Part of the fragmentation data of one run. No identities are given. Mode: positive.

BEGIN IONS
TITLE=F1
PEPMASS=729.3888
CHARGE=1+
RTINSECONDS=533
670.2737 100
669.0177 29
671.3576 27
614.3104 22
613.3182 19
712.5508 18
711.4641 13
267.0980 10
644.2162 8
710.5519 7
699.3273 7
631.3890 4
END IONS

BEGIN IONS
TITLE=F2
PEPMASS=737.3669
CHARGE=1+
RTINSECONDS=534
613.2676 100
369.1824 79
557.2050 65
669.3284 59
313.1190 33
184.0725 22
245.0936 10
677.4099 9
283.1103 8
437.2024 7
181.0260 7
547.6276 6
616.2809 6
546.2540 6
570.5497 6
307.6838 6
446.0419 5
314.2794 5
END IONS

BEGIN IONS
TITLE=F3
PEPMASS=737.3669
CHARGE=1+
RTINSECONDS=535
669.2455 100
613.1779 10
639.4337 5
END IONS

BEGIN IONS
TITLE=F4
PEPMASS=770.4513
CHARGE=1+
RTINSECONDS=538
102.1274 100
184.0727 5
END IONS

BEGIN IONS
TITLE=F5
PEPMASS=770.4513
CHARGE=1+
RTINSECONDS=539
685.4028 100
693.3918 62
752.5037 59
711.3521 50
651.4330 28
712.3574 27
702.4828 23
669.4278 21
707.2687 21
738.6197 20
710.3553 20
753.4329 18
605.8665 17
692.5096 15
686.4630 14
751.4081 14
634.4047 14
509.4304 13
END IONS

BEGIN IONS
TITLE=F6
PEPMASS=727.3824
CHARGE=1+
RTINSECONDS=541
669.3205 100
667.3629 19
327.3391 17
600.4928 6
499.7864 6
632.5154 5
505.3645 5
591.4449 5
629.3386 5
642.3738 5
465.4115 5
END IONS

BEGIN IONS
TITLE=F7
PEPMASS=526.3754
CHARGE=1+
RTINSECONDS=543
508.3737 100
507.4050 48
184.0477 26
185.0340 11
186.0174 5
END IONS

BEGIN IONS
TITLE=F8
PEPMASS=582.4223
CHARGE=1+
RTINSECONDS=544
283.2630 100
104.1067 23
524.3726 19
318.9271 16
432.8550 16
460.0641 15
202.1140 14
END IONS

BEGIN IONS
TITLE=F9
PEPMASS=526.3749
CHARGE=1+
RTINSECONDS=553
508.2843 100
183.9878 15
507.3343 11
185.0056 7
185.9884 5
END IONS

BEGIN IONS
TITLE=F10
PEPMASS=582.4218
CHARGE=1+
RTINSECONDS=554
524.3350 100
565.4200 81
526.1165 51
564.3060 32
283.1468 30
523.2436 15
354.2012 7
546.7098 6
497.0896 6
573.3361 5
417.4573 5
425.0938 4
560.5554 4
END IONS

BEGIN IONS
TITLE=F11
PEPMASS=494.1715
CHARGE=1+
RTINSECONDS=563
476.3646 100
475.5353 60
477.3885 48
434.3521 18
445.2383 13
325.3287 11
458.4963 10
338.1235 10
281.3098 10
420.3070 10
351.1669 8
406.3792 8
435.4251 7
177.1870 7
447.9504 7
437.1580 7
356.2925 7
482.2810 6
END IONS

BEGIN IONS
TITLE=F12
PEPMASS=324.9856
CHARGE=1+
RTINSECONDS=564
307.2311 100
237.2183 19
267.2347 17
293.1194 17
265.2589 17
306.2747 16
123.1411 13
289.3025 13
281.3272 10
193.2025 8
195.1157 7
124.9532 7
221.2647 7
283.2095 7
308.2969 6
167.1409 6
137.0682 6
149.1292 5
END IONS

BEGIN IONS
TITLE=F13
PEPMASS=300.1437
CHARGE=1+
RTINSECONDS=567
283.1708 100
254.1429 16
169.2172 14
186.9541 9
155.0859 7
266.3173 7
179.0517 7
259.1002 7
192.8018 7
105.0109 6
101.0927 6
272.2788 6
110.9978 5
222.2473 4
164.9834 4
END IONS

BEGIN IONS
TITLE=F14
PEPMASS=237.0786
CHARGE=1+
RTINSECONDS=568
219.1262 100
104.0270 31
179.0811 21
177.1526 19
201.0913 13
205.1040 11
105.0483 10
218.2255 10
195.0473 10
163.0954 10
209.1121 7
109.0374 7
139.0240 6
123.0376 5
95.0673 5
159.0865 5
175.2098 5
121.1430 5
END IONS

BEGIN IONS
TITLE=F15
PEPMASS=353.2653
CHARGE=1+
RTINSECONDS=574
335.2791 100
230.1291 63
193.1826 36
151.1656 32
123.0654 30
317.3556 30
293.2246 24
265.1867 23
165.1450 22
191.2215 20
137.0497 17
95.0221 15
125.0681 13
307.1158 12
221.1735 12
279.1574 11
282.9914 11
275.1818 11
END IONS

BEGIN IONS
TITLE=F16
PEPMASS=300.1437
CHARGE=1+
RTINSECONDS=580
283.1555 100
282.2776 57
242.0529 21
272.7509 20
268.2217 17
239.9585 16
254.2903 15
264.2776 13
215.0300 12
241.1302 12
265.1673 11
128.1069 10
218.2378 10
165.0358 9
123.9729 9
258.1752 6
95.9820 5
151.0927 4
END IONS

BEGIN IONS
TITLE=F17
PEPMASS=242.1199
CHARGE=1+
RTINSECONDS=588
224.0656 100
225.1300 70
182.0479 40
200.0505 22
205.9237 20
223.1490 13
122.0853 11
214.1439 10
185.0436 9
196.1823 9
164.9014 7
81.1004 7
164.1043 7
210.0947 6
127.1424 6
156.9439 6
197.1938 5
128.0022 5
END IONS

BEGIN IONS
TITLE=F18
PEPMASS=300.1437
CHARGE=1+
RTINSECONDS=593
283.3092 100
240.1526 18
240.9976 18
258.0958 16
264.0827 15
215.1452 13
272.1533 10
148.0077 9
171.1823 8
254.2674 8
227.1658 7
199.0076 7
98.0625 6
124.0696 5
230.9958 5
138.0939 5
202.0797 4
111.0625 4
END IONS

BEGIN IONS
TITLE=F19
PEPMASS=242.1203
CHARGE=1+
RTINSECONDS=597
223.9367 100
224.9464 67
182.0505 50
183.1717 45
207.1269 21
215.1252 18
184.1269 18
142.1309 17
112.0995 17
213.9752 16
206.1172 14
165.0148 13
81.0112 11
185.0354 11
181.1350 7
166.1176 7
196.2453 7
138.0180 7
END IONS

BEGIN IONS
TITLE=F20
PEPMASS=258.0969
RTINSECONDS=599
241.0908 100
240.1322 81
212.9434 42
215.1943 20
226.0817 17
104.0941 11
225.1945 9
173.1523 8
231.1241 8
223.1315 7
179.0831 7
174.1449 6
176.2004 6
208.1028 6
222.0863 5
116.1101 5
153.1132 5
185.0710 5
END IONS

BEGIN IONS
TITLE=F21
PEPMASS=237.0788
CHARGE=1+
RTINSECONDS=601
104.0627 100
219.2607 86
219.9003 40
180.2017 29
105.1012 21
179.0922 18
160.0470 17
138.8342 16
191.0824 15
194.1664 15
200.9621 14
209.2606 12
172.2131 8
145.0418 7
154.9240 7
159.1703 7
177.1908 6
117.1396 5
END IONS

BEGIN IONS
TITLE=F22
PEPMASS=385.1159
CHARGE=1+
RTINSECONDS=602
163.0603 100
281.0509 25
181.0709 18
299.0613 16
149.0448 10
237.0793 5
297.0457 5
END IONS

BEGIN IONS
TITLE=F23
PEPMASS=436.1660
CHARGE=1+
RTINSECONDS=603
387.0018 100
418.9108 29
239.0149 15
237.0274 11
238.0009 6
END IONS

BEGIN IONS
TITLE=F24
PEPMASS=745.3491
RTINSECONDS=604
687.2258 100
727.4968 39
728.5537 17
445.1705 11
401.1509 10
686.4705 9
660.1335 7
726.8113 7
184.0427 7
685.4742 6
347.0680 5
684.7861 4
END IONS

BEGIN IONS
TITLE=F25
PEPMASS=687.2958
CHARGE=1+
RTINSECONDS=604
631.2341 100
575.1719 83
387.1483 73
331.0856 28
198.9920 25
687.2969 22
519.1098 17
END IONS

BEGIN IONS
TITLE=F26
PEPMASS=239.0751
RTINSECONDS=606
221.2335 100
133.1713 46
195.1440 19
193.1020 11
139.0403 10
224.9706 10
158.9661 9
181.0781 9
95.0208 7
214.0793 7
163.1071 7
207.2640 6
109.0531 6
222.0533 6
114.9546 6
154.9918 5
169.1932 5
164.7945 5
END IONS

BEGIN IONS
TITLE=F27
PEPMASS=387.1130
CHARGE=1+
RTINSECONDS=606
163.0604 100
165.0569 52
283.0482 29
301.0588 18
181.0708 16
164.0596 15
149.0448 12
183.0675 10
281.0501 6
151.0416 6
387.1161 6
282.0518 5
299.0404 5
END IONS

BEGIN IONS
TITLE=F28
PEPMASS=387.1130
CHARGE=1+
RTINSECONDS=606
163.0405 100
165.0220 64
164.0539 27
180.9869 7
283.0745 6
183.0752 5
END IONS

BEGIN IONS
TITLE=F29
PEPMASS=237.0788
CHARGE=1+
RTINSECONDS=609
219.1334 100
139.1272 27
97.0292 18
226.9887 18
208.1728 17
104.0581 15
177.8663 13
172.1121 11
179.7932 9
177.1004 7
179.0693 6
151.0156 6
162.0137 6
171.1377 5
END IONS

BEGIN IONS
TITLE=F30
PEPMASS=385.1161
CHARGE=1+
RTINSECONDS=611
163.0603 100
281.0510 25
181.0709 16
299.0612 16
149.0447 10
237.0792 5
385.1167 4
297.0452 4
END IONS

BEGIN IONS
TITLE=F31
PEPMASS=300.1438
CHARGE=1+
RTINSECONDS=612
283.1308 100
282.2903 46
240.0622 18
225.1248 13
137.0623 13
211.0123 11
212.1197 11
265.8301 10
139.1060 10
227.2685 8
199.0251 7
168.1373 6
237.1881 6
159.0377 5
257.1789 5
73.0106 5
267.0104 5
122.0895 4
END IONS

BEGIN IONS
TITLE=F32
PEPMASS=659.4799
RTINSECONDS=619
650.8395 100
524.8648 47
651.5256 35
642.3839 15
641.4383 13
341.2358 10
385.2463 7
629.0637 7
377.7874 6
606.8326 6
251.7143 6
221.0125 6
607.5613 5
229.8782 5
516.1505 4
END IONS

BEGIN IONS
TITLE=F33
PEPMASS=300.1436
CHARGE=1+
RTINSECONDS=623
283.2179 100
282.1401 74
265.2951 31
256.2801 23
150.0301 18
169.1822 18
207.9286 17
82.9078 16
241.0167 14
175.1265 12
230.0800 12
228.0578 12
210.1721 12
85.9260 11
245.0777 10
255.2061 9
263.7726 8
268.1033 8
END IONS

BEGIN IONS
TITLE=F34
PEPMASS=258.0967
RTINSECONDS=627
241.1105 100
240.0470 48
230.1612 21
181.1078 18
216.2169 17
212.1736 15
121.0291 13
123.9943 12
197.2202 12
183.1146 11
153.0066 11
175.9673 10
185.9742 9
137.9734 8
200.0668 8
109.0436 7
197.8892 7
182.1796 7
END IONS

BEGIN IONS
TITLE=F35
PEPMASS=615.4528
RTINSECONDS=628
607.0073 100
480.9037 15
598.4929 8
597.4893 7
END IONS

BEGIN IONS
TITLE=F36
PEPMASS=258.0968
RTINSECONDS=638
241.0835 100
240.1425 67
258.0985 25
198.1721 15
173.0153 13
112.1028 12
230.1346 9
137.1312 8
181.1705 8
185.1192 7
144.0884 7
146.0742 6
213.0760 6
211.1986 6
215.1679 5
179.0464 5
165.0496 5
171.0310 4
END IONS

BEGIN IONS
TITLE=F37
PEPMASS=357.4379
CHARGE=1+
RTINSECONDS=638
357.4386 100
209.0780 1
END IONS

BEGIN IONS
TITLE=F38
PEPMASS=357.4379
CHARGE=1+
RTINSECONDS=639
339.2044 100
209.0257 73
283.0427 60
340.2386 33
136.9853 31
268.9987 31
225.1778 29
341.0833 22
265.1659 21
311.2558 21
297.1585 20
197.1121 19
298.1808 19
321.0269 16
211.1087 16
251.0036 15
245.1530 15
113.0019 14
END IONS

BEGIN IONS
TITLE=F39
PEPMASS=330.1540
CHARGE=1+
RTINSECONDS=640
207.0336 100
298.2291 85
313.1672 31
312.2926 29
186.0839 28
272.1783 27
268.2927 26
270.1032 10
145.0070 8
295.1704 7
213.1586 6
258.0830 6
165.1066 6
284.1330 6
269.1275 6
266.9056 6
256.1547 5
156.8823 5
END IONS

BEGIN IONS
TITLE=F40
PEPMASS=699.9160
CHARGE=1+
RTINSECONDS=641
682.5494 100
681.8036 88
683.5982 80
615.2948 46
614.2486 31
641.9180 29
639.4714 27
601.4875 26
640.6760 25
482.3338 22
625.1912 22
664.5565 20
569.4022 19
311.3609 16
663.5203 15
329.0999 15
267.1629 14
495.2430 14
END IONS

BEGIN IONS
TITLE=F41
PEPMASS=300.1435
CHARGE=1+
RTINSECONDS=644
282.2136 100
283.2658 98
195.1530 23
170.0917 21
168.0099 20
226.9583 18
213.1385 17
166.2075 15
136.9293 14
240.9377 11
114.1413 9
175.0947 9
151.9524 8
239.9383 8
256.3000 6
245.0049 6
169.1040 6
81.0012 6
END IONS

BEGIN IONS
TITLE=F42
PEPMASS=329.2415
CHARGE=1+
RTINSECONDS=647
311.2598 100
268.2746 66
255.2189 66
312.3297 40
253.0613 34
251.1559 28
181.1364 23
197.1500 22
136.9693 20
183.0179 20
186.1862 19
269.1718 17
187.1578 11
310.3364 10
123.0378 9
241.1716 8
206.2101 8
195.1588 8
END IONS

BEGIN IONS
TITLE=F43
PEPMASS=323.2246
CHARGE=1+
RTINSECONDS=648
305.3281 100
263.1647 32
262.2817 17
209.1444 17
287.3177 16
265.2115 15
235.2235 13
277.2013 13
123.0817 13
191.1264 10
179.1805 10
281.0318 8
245.1506 8
193.0861 7
175.0863 7
136.8698 7
205.2169 6
267.1418 6
END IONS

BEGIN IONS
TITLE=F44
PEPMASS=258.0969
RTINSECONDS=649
241.1138 100
240.2753 37
216.0883 20
213.1656 11
212.1252 10
139.0762 10
200.1506 9
128.0016 8
164.1310 7
222.1593 7
184.0520 6
154.0619 6
213.7812 6
109.0502 5
198.1859 5
137.8620 5
160.0140 5
222.9935 5
END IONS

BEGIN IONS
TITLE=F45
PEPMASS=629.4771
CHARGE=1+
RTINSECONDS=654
629.4794 100
337.2331 4
351.2488 4
611.4080 2
322.8155 2
526.7230 1
250.9360 1
328.8316 1
123.0416 1
610.4108 1
313.0499 1
417.3489 1
228.1603 1
241.2512 1
574.8626 1
END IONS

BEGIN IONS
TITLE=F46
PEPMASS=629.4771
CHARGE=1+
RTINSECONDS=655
611.4037 100
337.1841 53
612.4448 44
544.0185 42
545.0305 41
351.2581 31
593.4349 22
610.5308 21
573.3089 19
499.3514 19
566.0662 18
541.3353 16
569.2485 15
585.5180 15
597.2631 14
571.1925 13
367.1841 13
492.9516 13
END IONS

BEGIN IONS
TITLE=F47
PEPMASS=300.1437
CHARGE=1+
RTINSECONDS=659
282.1280 100
283.2232 73
242.1813 65
240.0816 44
168.0071 43
284.1580 30
245.0294 28
127.8642 27
156.0233 27
165.1552 24
151.9885 21
255.2590 20
210.0302 18
157.0467 18
223.1078 16
241.0834 15
272.1870 14
200.1109 13
END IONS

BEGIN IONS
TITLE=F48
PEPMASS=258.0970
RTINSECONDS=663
241.0956 100
240.1244 52
198.0843 27
103.9590 25
216.0442 17
223.1461 15
200.2158 9
183.1964 9
230.2430 9
212.1364 8
105.0840 6
125.0682 5
136.8506 5
END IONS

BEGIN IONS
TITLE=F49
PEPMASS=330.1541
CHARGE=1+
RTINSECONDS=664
207.2007 100
313.2625 38
268.3072 19
312.2724 19
186.2050 17
271.3055 10
256.2050 9
145.1274 8
244.9400 8
285.3099 7
182.1141 7
213.0318 7
288.2101 7
187.2097 6
272.2834 6
209.0870 5
198.0679 5
293.9530 5
END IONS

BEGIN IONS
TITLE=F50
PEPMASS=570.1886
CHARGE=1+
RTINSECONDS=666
520.9965 100
373.0221 22
371.0436 13
372.1790 6
553.3462 6
END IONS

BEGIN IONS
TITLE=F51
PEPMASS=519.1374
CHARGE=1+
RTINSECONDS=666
281.0510 100
299.0614 71
149.0446 71
415.0366 38
344.9764 27
326.9644 24
147.0654 20
341.0183 18
221.0827 11
163.0599 10
359.0270 7
448.4336 6
124.1630 5
477.4507 5
306.3557 5
95.8854 4
206.7843 4
END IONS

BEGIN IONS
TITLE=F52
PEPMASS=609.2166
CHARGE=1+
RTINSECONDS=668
591.4631 100
549.2709 28
590.5037 18
592.4547 15
523.8808 15
573.4038 14
479.2292 12
551.2667 10
495.4399 9
577.6017 9
421.3814 8
329.1386 6
309.3091 6
405.2347 5
550.2104 5
552.3552 5
553.3604 5
467.1630 5
END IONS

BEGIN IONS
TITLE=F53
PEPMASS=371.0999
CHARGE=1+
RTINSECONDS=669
285.0093 100
355.0692 90
266.9986 52
281.0501 12
299.0612 7
149.0447 6
339.0370 5
END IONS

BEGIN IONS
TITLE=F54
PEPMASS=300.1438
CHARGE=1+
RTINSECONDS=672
283.3102 100
282.2446 58
215.2333 23
160.2008 22
137.0527 16
107.9440 13
240.1467 13
259.2656 10
127.0913 8
101.0140 7
125.0240 7
158.0496 6
147.0321 6
224.2014 6
186.1517 6
245.1584 5
227.2383 5
258.1580 4
END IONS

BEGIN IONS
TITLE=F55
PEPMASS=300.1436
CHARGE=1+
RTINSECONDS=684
283.2560 100
282.2156 53
265.0265 42
135.1519 17
205.1713 12
259.0218 11
199.9382 11
127.0761 11
147.0783 8
245.1826 8
123.1033 7
254.0223 7
228.9719 6
97.0817 6
114.0509 5
81.0536 5
242.1389 5
193.0191 5
END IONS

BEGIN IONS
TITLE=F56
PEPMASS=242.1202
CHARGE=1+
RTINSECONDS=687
224.1365 100
182.0782 80
225.1275 47
206.0820 28
196.0623 26
192.1445 21
169.1716 18
197.1180 15
161.0605 14
184.0617 13
168.1458 12
186.2170 12
214.1563 11
119.0729 11
133.9234 11
141.1487 10
206.8347 9
166.0885 9
END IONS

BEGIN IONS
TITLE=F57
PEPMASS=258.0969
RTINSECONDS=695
241.1531 100
223.1802 18
229.9202 16
194.1136 9
156.1905 8
148.0614 6
158.1020 5
111.0562 5
139.1199 4
END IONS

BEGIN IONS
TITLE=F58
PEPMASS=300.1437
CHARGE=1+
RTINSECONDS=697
283.1704 100
282.2211 53
216.1635 25
265.0890 23
92.9966 17
272.2768 16
240.0432 12
208.8357 12
219.0938 12
200.1182 11
204.0471 11
168.0272 11
177.1032 9
191.1210 8
258.0576 7
121.0476 7
264.2854 7
126.0790 7
END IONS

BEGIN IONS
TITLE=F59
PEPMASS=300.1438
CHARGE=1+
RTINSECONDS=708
283.1163 100
282.2342 85
270.0056 22
265.2764 22
245.1910 14
259.2711 13
167.1446 9
140.0616 7
125.1191 7
139.1726 7
212.0102 6
225.2180 6
222.1790 6
243.2698 5
189.0556 5
177.1874 5
195.1198 5
136.9605 5
END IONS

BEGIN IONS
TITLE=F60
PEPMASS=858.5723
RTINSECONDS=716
773.2468 100
839.9266 85
761.1297 57
722.3552 43
802.4919 39
799.6641 29
798.5326 26
800.4812 25
696.6690 24
774.1225 23
840.8387 22
801.3268 21
797.6515 20
609.6229 17
680.9946 16
670.5718 16
505.0376 15
572.6485 15
END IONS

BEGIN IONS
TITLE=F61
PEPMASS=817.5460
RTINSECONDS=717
632.1913 100
576.1785 97
688.2753 16
219.0937 10
800.6392 4
END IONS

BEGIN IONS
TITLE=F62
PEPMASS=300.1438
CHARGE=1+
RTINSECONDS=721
283.0940 100
282.1967 78
239.9701 31
237.2458 24
268.0466 23
242.0669 23
123.0225 23
266.0983 22
216.0847 22
265.0927 17
258.0783 17
211.1301 13
264.2213 12
228.2526 12
123.9725 12
99.1152 11
254.2119 11
213.8262 10
END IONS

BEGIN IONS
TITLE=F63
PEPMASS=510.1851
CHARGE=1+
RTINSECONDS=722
237.0794 100
239.0764 83
238.0800 36
313.0953 4
END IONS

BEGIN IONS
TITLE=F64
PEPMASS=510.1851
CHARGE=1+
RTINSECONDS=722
461.1012 100
237.0439 19
239.0356 18
460.3201 10
238.0559 8
END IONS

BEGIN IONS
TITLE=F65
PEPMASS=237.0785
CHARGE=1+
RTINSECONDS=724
219.1703 100
104.0373 55
179.1149 20
104.9564 16
163.1490 15
218.1764 13
195.0655 12
201.1597 11
146.0773 10
74.0305 10
175.0590 7
126.9971 6
205.0605 4
END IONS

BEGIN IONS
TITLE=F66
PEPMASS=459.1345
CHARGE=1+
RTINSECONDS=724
237.0793 100
163.0605 19
221.0844 12
355.0699 11
281.0511 5
149.0448 5
END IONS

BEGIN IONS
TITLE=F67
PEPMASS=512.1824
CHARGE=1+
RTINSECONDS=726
239.0757 100
237.0792 44
238.0797 30
240.0768 25
241.0721 24
END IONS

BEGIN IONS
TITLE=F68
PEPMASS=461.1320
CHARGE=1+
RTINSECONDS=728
239.0140 100
237.0057 89
238.0220 40
162.9284 6
END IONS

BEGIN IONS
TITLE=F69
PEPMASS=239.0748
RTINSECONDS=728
221.1628 100
203.1355 47
132.8885 41
177.0791 37
193.0598 15
122.9994 15
181.1169 11
137.0831 10
211.1441 9
89.1233 8
109.0927 7
195.0797 7
153.1114 7
179.0688 6
161.1042 5
121.1043 4
127.0156 4
END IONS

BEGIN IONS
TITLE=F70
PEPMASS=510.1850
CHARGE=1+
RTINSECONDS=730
237.0792 100
239.0757 79
238.0800 34
END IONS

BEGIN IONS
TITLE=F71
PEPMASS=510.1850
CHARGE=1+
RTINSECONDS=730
461.1107 100
237.0804 18
239.0389 15
238.0688 7
460.3374 7
END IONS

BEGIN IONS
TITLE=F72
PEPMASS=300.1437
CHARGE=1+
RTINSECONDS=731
255.1736 100
283.2667 98
282.1956 60
240.0586 46
171.0960 30
212.1808 28
254.2918 27
214.1147 25
122.9344 17
133.0629 16
137.0569 16
206.2118 12
258.2425 12
160.0622 11
264.3119 9
168.1835 8
195.1435 7
71.9942 7
END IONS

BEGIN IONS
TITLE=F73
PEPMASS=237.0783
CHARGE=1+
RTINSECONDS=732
219.1879 100
104.0358 75
218.1343 23
171.1753 19
179.1675 19
196.0419 18
191.0685 16
177.1554 16
176.0672 15
220.1891 14
175.0033 13
105.0730 13
201.2134 11
159.1505 9
139.9243 8
192.9970 8
162.9492 7
207.2605 6
END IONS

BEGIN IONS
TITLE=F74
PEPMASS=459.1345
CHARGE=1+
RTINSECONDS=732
237.0792 100
163.0603 18
221.0842 11
355.0695 10
281.0507 6
149.0447 4
END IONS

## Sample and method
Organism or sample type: Homo sapiens
MS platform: LTQ Velos ETD
Clinical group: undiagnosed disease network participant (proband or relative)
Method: LC-MS/MS lipidomics positive mode
Material: blood plasma
Title: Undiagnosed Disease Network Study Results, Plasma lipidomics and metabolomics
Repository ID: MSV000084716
